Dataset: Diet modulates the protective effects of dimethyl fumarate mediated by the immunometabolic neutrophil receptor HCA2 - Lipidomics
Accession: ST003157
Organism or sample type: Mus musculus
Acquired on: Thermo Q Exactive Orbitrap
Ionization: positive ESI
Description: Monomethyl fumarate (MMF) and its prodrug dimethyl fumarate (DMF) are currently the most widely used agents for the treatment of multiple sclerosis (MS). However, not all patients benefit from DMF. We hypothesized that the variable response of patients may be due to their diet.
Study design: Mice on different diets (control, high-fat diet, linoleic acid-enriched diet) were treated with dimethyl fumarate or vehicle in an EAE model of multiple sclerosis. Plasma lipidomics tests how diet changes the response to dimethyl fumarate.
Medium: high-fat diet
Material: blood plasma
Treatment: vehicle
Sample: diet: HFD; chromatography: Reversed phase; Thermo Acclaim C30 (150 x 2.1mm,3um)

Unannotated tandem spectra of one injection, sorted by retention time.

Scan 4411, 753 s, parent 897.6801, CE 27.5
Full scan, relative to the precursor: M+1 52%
184.074(100.0), 91.954(36.3), 169.016(11.1), 160.152(10.5), 81.003(10.0)

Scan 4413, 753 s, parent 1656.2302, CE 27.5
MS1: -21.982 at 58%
677.552(100.0), 760.536(80.4), 146.982(73.7), 573.252(62.8), 1241.332(62.3), 739.396(56.5), 440.431(48.9), 185.767(47.3), 135.585(37.2), 189.523(35.2)

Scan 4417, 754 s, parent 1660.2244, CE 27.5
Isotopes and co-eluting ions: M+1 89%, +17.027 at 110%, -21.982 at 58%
146.982(100.0), 677.554(98.1), 763.536(84.9), 822.598(72.7), 639.540(69.3), 375.152(62.2), 214.732(62.1), 619.537(59.0), 438.150(58.8), 415.323(58.5), 496.850(57.8), 381.811(54.9), 165.193(51.2), 319.319(51.1)

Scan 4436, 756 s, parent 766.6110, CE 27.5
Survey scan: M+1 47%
184.074(100.0)

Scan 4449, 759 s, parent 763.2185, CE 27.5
184.074(100.0), 185.078(6.1)

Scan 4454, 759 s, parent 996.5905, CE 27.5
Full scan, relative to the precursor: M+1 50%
677.552(100.0), 146.983(73.2), 91.951(72.3), 801.535(44.5), 86.096(28.1), 949.730(21.0), 301.714(19.9), 332.862(19.4), 269.868(19.2), 200.063(17.3)

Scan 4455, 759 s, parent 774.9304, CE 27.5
184.074(100.0), 185.077(19.5), 120.967(8.3), 352.063(7.7), 186.078(7.4), 86.097(6.4), 91.954(6.1), 164.009(4.3)

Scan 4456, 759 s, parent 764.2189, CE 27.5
184.074(100.0), 185.077(16.9)

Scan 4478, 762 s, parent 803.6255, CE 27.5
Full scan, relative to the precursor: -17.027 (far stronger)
184.074(100.0), 185.077(31.7), 186.079(19.4), 91.949(17.2), 86.097(6.2), 578.672(6.0), 465.323(5.6), 94.067(5.1), 83.870(4.9), 125.857(4.8)

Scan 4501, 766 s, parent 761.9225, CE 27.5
184.074(100.0), 185.077(12.7), 186.078(4.7)

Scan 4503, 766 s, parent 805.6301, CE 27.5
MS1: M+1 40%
184.074(100.0), 91.952(11.8), 185.078(6.2), 86.097(5.5)

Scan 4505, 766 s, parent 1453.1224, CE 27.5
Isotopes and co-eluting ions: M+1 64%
146.982(100.0), 677.547(94.2), 655.562(63.1), 1226.914(61.6), 382.200(50.7), 243.984(50.5), 128.158(42.7)

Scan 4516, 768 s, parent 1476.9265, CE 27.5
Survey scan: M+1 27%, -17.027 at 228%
204.088(100.0), 186.076(66.4), 264.270(57.5), 265.273(38.6), 126.055(36.9), 205.091(31.4), 144.066(20.8), 138.055(19.6), 290.087(16.2), 187.080(14.9), 605.603(12.6), 519.135(11.9), 1195.280(10.4), 103.885(9.5)

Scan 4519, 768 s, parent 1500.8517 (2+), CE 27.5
1171.784(100.0), 1500.863(30.3), 352.064(14.3), 1482.856(10.4), 2967.142(7.9), 1172.801(7.2), 2275.213(6.9), 968.703(6.4), 461.307(5.5), 791.420(5.4), 757.534(5.4), 1057.793(5.3), 398.923(5.1), 317.307(4.3)

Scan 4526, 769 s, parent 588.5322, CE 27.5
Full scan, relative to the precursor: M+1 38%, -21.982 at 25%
588.536(100.0), 91.949(15.6), 95.086(8.7), 81.070(8.1), 178.229(6.6), 113.065(6.1), 79.055(5.4), 162.980(5.4)

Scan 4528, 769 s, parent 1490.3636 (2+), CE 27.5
1171.787(100.0), 1172.785(47.5), 1729.940(17.6), 1500.843(16.5), 1923.956(15.1), 1131.536(11.8), 687.946(11.6), 980.675(11.1)

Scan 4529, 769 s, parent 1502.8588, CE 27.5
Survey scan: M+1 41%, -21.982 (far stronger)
1173.772(100.0), 1172.775(72.9), 1464.617(29.3), 899.005(29.0), 499.320(29.0), 285.714(26.4), 255.593(23.8), 429.819(23.7), 247.853(21.9)

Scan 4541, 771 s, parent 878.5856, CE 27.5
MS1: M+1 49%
146.982(100.0), 627.535(70.2), 751.527(36.2), 86.097(29.3), 810.601(28.4), 605.552(26.6), 91.951(4.2)

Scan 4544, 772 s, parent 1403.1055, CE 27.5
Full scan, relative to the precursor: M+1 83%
146.982(100.0), 627.534(55.6), 601.517(28.2), 751.527(28.1), 605.551(22.7), 810.600(21.4), 725.508(21.3), 784.585(20.1), 579.536(11.5)

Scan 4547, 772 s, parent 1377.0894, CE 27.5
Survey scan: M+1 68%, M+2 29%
146.982(100.0), 601.517(76.5), 725.505(53.4), 579.532(34.5), 784.583(26.9), 1202.741(17.4), 1083.951(15.8), 253.910(13.6), 97.916(13.6), 381.409(13.0), 285.084(12.6), 180.178(12.2), 107.914(12.1)

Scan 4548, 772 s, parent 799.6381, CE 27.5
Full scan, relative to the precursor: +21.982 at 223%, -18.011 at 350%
184.074(100.0), 185.077(11.8), 91.951(4.7)

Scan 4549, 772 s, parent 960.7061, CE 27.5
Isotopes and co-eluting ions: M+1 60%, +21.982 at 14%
601.520(100.0), 219.175(22.3), 146.982(12.2), 91.950(12.2), 95.086(11.7), 601.428(7.5), 627.537(7.3), 142.027(4.9), 67.054(4.8), 365.978(4.8), 265.254(4.7), 367.168(4.7), 838.760(4.4), 69.070(4.4)

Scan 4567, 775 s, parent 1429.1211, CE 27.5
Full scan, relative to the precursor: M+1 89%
146.982(100.0), 627.534(98.6), 751.528(52.1), 810.600(43.7), 605.553(36.6), 467.254(5.3)

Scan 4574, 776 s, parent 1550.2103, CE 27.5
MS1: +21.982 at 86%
184.074(100.0)

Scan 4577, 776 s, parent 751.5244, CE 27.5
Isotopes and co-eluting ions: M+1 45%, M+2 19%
146.982(100.0), 91.950(29.8), 627.534(25.9), 164.009(13.7), 605.549(11.7), 265.253(6.8), 579.160(6.5), 315.336(6.2), 305.675(6.1), 137.125(6.1), 120.967(6.0), 249.800(5.6), 144.025(5.5), 79.035(5.2)

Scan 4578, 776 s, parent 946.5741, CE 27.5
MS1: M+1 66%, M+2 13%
146.982(100.0), 627.535(73.6), 91.950(66.4), 810.603(42.5), 751.521(31.8), 605.550(31.2), 86.097(26.3), 917.608(10.7), 233.177(8.7), 150.034(8.6), 177.160(8.6), 70.087(8.6), 99.872(7.7)

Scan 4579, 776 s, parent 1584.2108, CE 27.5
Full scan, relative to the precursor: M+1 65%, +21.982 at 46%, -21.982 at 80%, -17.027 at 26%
184.074(100.0), 146.982(15.8), 736.537(9.7), 1078.322(9.0), 1259.138(8.2), 795.617(7.6), 650.579(7.5), 1061.267(7.0), 414.530(6.0), 552.486(5.7), 282.440(5.3), 265.501(5.3), 497.272(5.2)

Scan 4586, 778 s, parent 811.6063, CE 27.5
184.074(100.0), 86.097(5.3), 146.982(5.0)

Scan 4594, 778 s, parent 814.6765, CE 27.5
184.074(100.0), 185.077(8.3), 186.078(5.4), 86.097(4.1)

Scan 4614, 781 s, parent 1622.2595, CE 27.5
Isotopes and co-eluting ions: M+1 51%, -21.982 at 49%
650.587(100.0), 651.591(62.2), 774.580(56.1), 775.583(40.5), 184.074(37.7), 146.982(35.0), 627.534(29.9), 833.654(21.6), 751.525(17.4), 628.534(17.3), 834.660(17.2), 810.601(16.4), 752.531(11.9), 811.605(11.1)

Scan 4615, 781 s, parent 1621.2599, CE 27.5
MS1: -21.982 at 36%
650.587(100.0), 774.579(55.2), 627.534(31.2), 833.652(24.4), 146.982(22.7), 810.600(19.0), 751.527(17.6), 605.553(10.3)

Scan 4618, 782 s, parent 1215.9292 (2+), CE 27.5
650.587(100.0), 774.580(79.4), 810.600(72.9), 627.534(64.6), 751.528(54.4), 833.656(37.0), 605.553(22.7), 651.593(10.7), 775.587(9.2), 628.541(8.1), 811.612(8.0), 650.691(5.9), 834.653(4.6), 1527.058(4.6)

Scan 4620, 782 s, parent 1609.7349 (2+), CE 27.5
810.600(100.0), 650.588(68.0), 627.530(66.7), 751.525(58.8), 774.580(56.8), 833.653(42.0), 651.589(25.0), 811.598(25.0), 605.553(19.2), 775.584(15.9), 628.540(13.2), 752.533(12.2), 2671.643(7.9), 834.656(7.6)

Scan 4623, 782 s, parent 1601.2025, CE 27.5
184.074(100.0), 146.982(10.7), 185.078(9.1), 628.536(7.9), 627.534(6.9), 629.541(5.1), 753.535(5.0), 752.528(4.6), 811.607(4.3)

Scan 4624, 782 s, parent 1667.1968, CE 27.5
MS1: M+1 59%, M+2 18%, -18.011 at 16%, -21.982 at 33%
627.534(100.0), 810.606(92.2), 146.982(87.7), 751.525(86.4), 628.536(65.5), 811.608(56.5), 650.584(46.7), 752.533(32.3), 605.558(28.4), 774.581(24.0), 651.596(18.9), 606.557(13.4), 198.089(11.4), 453.469(9.9)

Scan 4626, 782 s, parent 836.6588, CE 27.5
184.074(100.0), 146.982(13.5), 86.097(11.1), 653.584(6.6)

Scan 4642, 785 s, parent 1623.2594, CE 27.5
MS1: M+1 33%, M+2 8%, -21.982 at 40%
650.588(100.0), 651.591(94.1), 184.074(76.3), 775.583(62.5), 146.982(47.2), 652.594(45.7), 774.579(39.5), 627.536(32.9), 628.537(28.1), 776.587(23.9), 834.663(20.8), 752.539(17.9), 751.525(17.4), 811.603(16.7)

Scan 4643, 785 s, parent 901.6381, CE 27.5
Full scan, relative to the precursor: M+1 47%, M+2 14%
650.587(100.0), 774.581(47.1), 86.097(18.4), 146.982(15.2), 833.654(12.3), 91.953(9.3)

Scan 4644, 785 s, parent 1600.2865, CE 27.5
184.074(100.0), 146.982(23.5), 628.538(19.1), 627.534(17.8), 752.531(12.4), 811.607(10.7), 810.599(8.8), 751.527(8.2), 629.542(7.1), 812.611(6.2), 606.558(6.1), 753.539(5.5), 185.077(5.4), 605.553(4.6)

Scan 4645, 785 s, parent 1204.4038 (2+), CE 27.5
627.534(100.0), 810.600(82.8), 751.528(67.9), 811.603(31.5), 628.538(31.1), 605.553(30.4), 752.535(26.0), 467.254(6.8), 606.556(6.7), 1846.653(4.7), 1730.497(4.4), 1030.060(4.0), 184.074(4.0)

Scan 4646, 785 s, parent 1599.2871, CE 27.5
184.074(100.0), 627.534(46.8), 146.982(44.7), 628.537(32.5), 751.527(26.9), 810.599(26.0), 811.603(22.3), 752.531(17.9), 605.552(14.5), 606.558(10.8), 198.089(5.6)

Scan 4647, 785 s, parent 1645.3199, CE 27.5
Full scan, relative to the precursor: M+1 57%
650.587(100.0), 774.581(74.5), 651.591(63.1), 775.582(48.0), 146.982(19.1), 834.658(15.6), 833.654(15.3), 627.537(14.8), 810.593(12.2), 811.611(9.6), 1557.252(6.0), 198.090(5.8), 248.933(5.4), 694.652(5.3)

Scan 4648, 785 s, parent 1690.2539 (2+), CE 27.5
650.586(100.0), 774.581(89.2), 833.654(81.8), 810.599(59.2), 651.589(59.0), 834.660(47.9), 775.584(44.1), 811.607(39.2), 627.531(37.3), 751.527(36.0), 628.538(17.3), 752.537(14.7), 827.515(13.9), 1318.431(11.2)

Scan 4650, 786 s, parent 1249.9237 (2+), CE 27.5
810.602(100.0), 650.587(95.4), 774.584(86.1), 627.532(69.4), 751.528(66.4), 833.648(42.5), 811.610(27.5), 628.542(25.3), 605.556(23.4), 651.592(22.1), 834.655(19.5), 752.534(19.4), 775.589(18.2), 745.338(11.5)

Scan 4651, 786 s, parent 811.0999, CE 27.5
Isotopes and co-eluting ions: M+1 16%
146.982(100.0), 184.074(95.9), 627.534(36.8), 86.097(31.9), 605.553(18.9), 751.528(8.5), 91.955(4.6)

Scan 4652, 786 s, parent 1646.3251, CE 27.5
651.589(100.0), 650.587(76.7), 775.585(46.9), 774.580(43.1), 652.600(30.5), 146.982(30.0), 810.605(23.0), 834.661(21.4), 627.536(19.6), 1594.863(18.1), 751.531(16.8), 833.648(15.4), 776.584(15.1), 1470.989(14.9)

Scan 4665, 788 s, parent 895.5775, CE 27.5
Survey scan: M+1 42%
146.982(100.0), 627.534(65.5), 86.097(36.9), 810.607(36.3), 751.523(34.6), 91.951(27.0), 605.552(19.6), 164.158(7.9), 145.881(7.8), 75.992(6.9)

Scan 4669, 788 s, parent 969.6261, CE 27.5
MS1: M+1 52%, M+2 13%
650.587(100.0), 774.577(62.1), 91.952(26.5), 86.097(19.6), 146.982(19.6), 833.646(16.1), 303.337(6.7), 172.073(6.2), 104.980(6.1), 347.077(6.1)

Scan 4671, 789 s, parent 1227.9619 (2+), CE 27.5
650.589(100.0), 774.580(78.2), 833.655(36.5), 651.592(35.7), 810.599(24.0), 627.534(17.8), 834.658(17.8), 775.581(14.9), 751.530(14.9), 1539.064(11.5), 1473.085(11.3), 1412.757(11.2), 477.223(10.1), 569.834(9.0)

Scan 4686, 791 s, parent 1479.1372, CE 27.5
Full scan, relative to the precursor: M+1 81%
146.982(100.0), 627.534(99.0), 751.526(60.5), 605.550(46.5), 810.595(43.0), 1171.760(22.5), 1073.743(14.2), 209.920(12.6), 628.545(12.5), 297.918(12.0), 597.206(11.9), 967.638(11.7), 500.243(11.6), 770.472(11.3)

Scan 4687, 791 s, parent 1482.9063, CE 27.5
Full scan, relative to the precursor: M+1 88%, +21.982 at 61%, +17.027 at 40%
204.087(100.0), 262.254(77.8), 186.076(48.0), 126.056(32.3), 144.066(23.3), 146.983(20.0), 138.056(18.5), 1044.960(10.6), 625.382(10.5), 717.156(10.2), 941.544(10.1), 290.089(9.2), 261.262(8.8), 103.138(8.2)

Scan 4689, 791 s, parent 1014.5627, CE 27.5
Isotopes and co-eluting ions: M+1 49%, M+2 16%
627.532(100.0), 810.602(87.5), 146.982(77.8), 751.519(65.5), 91.950(51.1), 86.097(38.0), 605.550(20.4), 354.937(15.1), 183.865(14.0), 309.280(14.0), 393.985(12.5), 230.868(12.5), 128.122(12.1)

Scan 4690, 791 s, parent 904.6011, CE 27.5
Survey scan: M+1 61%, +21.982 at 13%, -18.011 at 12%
146.982(100.0), 653.548(72.6), 777.541(38.8), 91.950(34.5), 86.097(31.4), 836.614(27.7), 631.564(19.3), 425.111(10.6), 180.156(9.3), 76.898(9.0), 231.991(8.3)

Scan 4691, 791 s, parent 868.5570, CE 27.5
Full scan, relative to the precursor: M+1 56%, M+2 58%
146.982(100.0), 627.534(57.5), 91.953(39.6), 751.521(38.8), 86.097(34.8), 184.074(26.1), 810.589(25.2), 91.948(15.0), 562.838(14.4), 679.787(14.0), 445.875(13.8), 202.260(13.5)

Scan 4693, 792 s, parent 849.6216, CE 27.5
184.074(100.0), 185.078(10.6), 86.097(7.8), 91.950(6.4), 162.957(5.7)

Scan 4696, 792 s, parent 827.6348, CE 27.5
184.074(100.0), 162.956(20.1), 185.077(14.5), 91.949(11.1), 86.097(8.3), 91.955(7.0)

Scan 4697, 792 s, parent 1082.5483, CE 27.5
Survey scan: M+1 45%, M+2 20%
627.532(100.0), 146.982(94.9), 751.523(87.7), 810.594(87.1), 91.953(82.9), 86.097(45.6), 599.229(31.8), 647.983(24.0)

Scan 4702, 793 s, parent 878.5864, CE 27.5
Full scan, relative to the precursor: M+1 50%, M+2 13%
146.982(100.0), 627.535(71.7), 751.528(35.7), 86.097(29.7), 810.601(29.1), 605.554(25.7), 91.951(5.7), 184.074(4.2)

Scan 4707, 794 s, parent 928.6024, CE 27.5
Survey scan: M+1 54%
677.551(100.0), 146.982(55.4), 86.097(39.0), 801.536(33.1), 91.950(31.7), 91.955(18.4), 860.607(13.9), 655.564(12.6), 134.857(9.7)

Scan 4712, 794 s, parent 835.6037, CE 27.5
652.597(100.0), 184.074(80.8), 146.982(36.9), 776.591(32.8), 86.097(30.6), 651.594(25.4), 91.952(19.2), 185.077(8.4), 650.586(8.4), 87.100(7.3), 526.329(6.4), 498.098(6.4), 331.855(6.0), 757.932(5.9)
